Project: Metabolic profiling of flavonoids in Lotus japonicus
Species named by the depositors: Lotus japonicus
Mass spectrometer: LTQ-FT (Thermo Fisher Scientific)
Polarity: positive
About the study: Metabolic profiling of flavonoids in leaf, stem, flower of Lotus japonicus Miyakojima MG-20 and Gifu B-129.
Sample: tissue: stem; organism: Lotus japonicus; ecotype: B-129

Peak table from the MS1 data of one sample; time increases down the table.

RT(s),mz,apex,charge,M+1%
39,249.2060,6.7e4,-,-
50,266.2325,7.2e4,1,14
54,249.2060,7.6e4,1,21
54,380.0323,4.1e4,-,-
57,294.2639,4.1e4,1,17
61,266.2325,6.9e4,-,-
76,266.2326,7.1e4,-,-
76,294.2639,4.3e4,-,-
103,294.2639,4.2e4,1,17
123,249.2059,6.8e4,-,-
134,271.1880,4.5e4,-,-
142,249.2059,6.1e4,-,-
181,249.2060,6.5e4,-,-
189,266.2326,4.6e4,1,17
221,249.2059,5.4e4,1,16
270,249.2060,5.6e4,-,-
290,570.3256,5.2e4,-,-
298,280.9932,7.9e4,-,-
316,299.9638,1.3e5,-,-
316,315.9411,5.8e4,-,-
316,333.1585,5.4e4,-,-
319,610.2848,7.7e4,-,-
319,334.9120,4.0e4,-,-
328,287.1612,6.9e4,-,-
331,1139.6541,4.0e5,1,73
331,1139.6097,6.0e4,-,-
360,455.1163,3.5e5,1,16
360,705.1855,1.6e5,1,28
360,814.2826,1.0e5,-,-
360,439.1424,8.7e4,-,-
360,504.1926,7.9e4,-,-
360,689.2117,5.9e4,-,-
362,395.0952,2.1e5,-,-
362,379.1212,6.0e4,-,-
365,301.1871,6.0e4,-,-
365,389.1657,4.0e4,-,-
379,381.0747,1.6e5,-,-
379,365.1025,8.5e4,-,-
383,381.0796,9.5e5,1,13
383,360.1503,3.6e5,-,-
